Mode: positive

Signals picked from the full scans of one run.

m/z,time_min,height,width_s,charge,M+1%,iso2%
164.021,4.14,2.8e2,3,-,-,-
303.135,4.16,2.4e2,3,-,-,-
1054.200,4.19,2.8e2,3,-,-,-
596.173,4.20,8.9e3,5,1,44,-
433.106,4.20,4.1e3,2,-,-,-
1245.260,4.20,1.8e3,4,1,59,60
595.879,4.20,1.6e3,2,-,-,-
434.120,4.20,1.4e3,4,1,22,5
596.733,4.20,8.7e2,3,-,-,-
595.752,4.20,8.3e2,3,-,-,-
596.919,4.20,6.9e2,3,2,71,-
1839.432,4.20,5.3e2,4,1,84,78
1243.259,4.20,3.2e2,5,1,69,-
918.141,4.20,3.0e2,3,-,-,-
598.406,4.20,2.5e2,4,-,-,-
623.127,4.21,9.2e2,4,2,59,-
235.551,4.21,2.8e2,3,-,-,-
1083.205,4.21,2.5e2,4,1,52,60
973.224,4.22,2.9e2,3,1,49,38
617.156,4.22,2.5e2,6,1,35,-
697.100,4.23,3.7e2,5,1,34,51
1249.265,4.23,3.2e2,5,1,45,-
565.159,4.24,1.3e3,3,1,35,-
1099.202,4.24,6.4e2,3,1,52,57
450.114,4.25,1.3e3,3,1,26,7
546.059,4.25,3.9e2,3,-,-,-
692.118,4.25,3.3e2,3,1,44,41
1129.212,4.26,3.1e2,3,1,60,64
1278.274,4.26,2.5e2,3,-,-,-
1275.273,4.27,6.9e2,3,1,66,-
626.187,4.28,7.5e3,3,1,36,8
463.122,4.28,2.7e3,3,1,27,8
1305.284,4.28,1.2e3,3,1,59,64
653.136,4.28,7.3e2,3,2,60,-
647.167,4.28,4.9e2,3,-,-,-
1271.342,4.28,4.7e2,2,-,-,-
727.111,4.28,3.6e2,4,1,39,55
663.140,4.28,3.2e2,3,-,-,-
625.780,4.28,2.7e2,2,-,-,-
741.231,4.30,5.4e2,3,1,39,14
1291.268,4.30,5.6e2,3,1,58,51
1261.264,4.30,2.8e2,3,1,53,53
611.159,4.32,7.5e3,4,-,-,-
287.047,4.32,3.4e3,2,-,-,-
544.265,4.32,3.4e3,3,1,36,-
449.105,4.32,3.1e3,4,1,31,8
612.171,4.32,3.0e3,3,1,29,7
1277.250,4.32,1.9e3,2,1,60,59
667.088,4.32,1.3e3,4,1,31,48
288.057,4.32,1.0e3,3,-,-,-
633.149,4.32,5.8e2,3,1,32,-
381.034,4.32,5.7e2,5,-,-,-
953.142,4.32,3.8e2,3,1,57,-
664.082,4.32,3.4e2,4,-,-,-
665.085,4.32,3.2e2,3,-,-,-
649.125,4.32,2.8e2,3,1,29,-
576.262,4.32,2.5e2,3,1,34,14
746.322,4.33,2.9e2,3,1,52,-
383.029,4.33,2.9e2,4,-,-,-
514.253,4.34,3.3e3,3,1,37,9
595.168,4.39,2.7e3,3,1,32,-
384.143,4.41,4.8e2,2,-,-,-
681.172,4.42,2.9e2,3,-,-,-
535.002,4.46,2.7e2,3,-,-,-
160.077,4.47,3.0e2,3,-,-,-
579.139,4.54,1.0e4,2,-,-,-
433.091,4.54,6.3e3,2,-,-,-
581.184,4.54,3.6e3,4,1,18,4
1791.445,4.54,1.2e3,4,1,84,83
725.236,4.54,9.6e2,3,1,34,-
580.715,4.54,5.7e2,3,-,-,-
347.168,4.54,4.7e2,3,1,19,-
581.888,4.54,3.8e2,3,-,-,-
363.143,4.54,2.7e2,3,-,-,-
434.118,4.55,3.7e3,5,-,-,-
579.875,4.55,1.5e3,3,-,-,-
435.128,4.55,1.0e3,5,1,20,-
433.722,4.55,8.9e2,2,-,-,-
434.614,4.55,7.7e2,2,1,20,-
579.747,4.55,7.4e2,3,-,-,-
287.054,4.55,7.2e2,4,-,-,-
580.900,4.55,6.3e2,3,2,58,-
433.612,4.55,5.6e2,3,-,-,-
1179.333,4.55,5.1e2,3,1,64,26
435.453,4.55,3.0e2,2,-,-,-
434.439,4.55,2.7e2,2,-,-,-
1067.210,4.56,6.3e2,5,1,54,53
601.161,4.56,4.0e2,4,1,33,-
921.148,4.56,3.9e2,4,1,43,63
617.139,4.56,3.4e2,3,1,29,15
918.140,4.56,2.8e2,5,1,57,25
1213.270,4.57,8.8e2,5,1,61,60
530.064,4.58,7.7e2,6,1,29,51
676.124,4.58,6.5e2,7,1,34,50
681.106,4.58,2.9e2,7,1,38,44
571.092,4.58,2.8e2,7,1,30,51
468.252,4.59,7.7e2,4,1,33,7
463.118,4.62,3.9e3,3,-,-,-
610.191,4.62,3.9e3,3,1,30,7
464.128,4.62,1.3e3,3,-,-,-
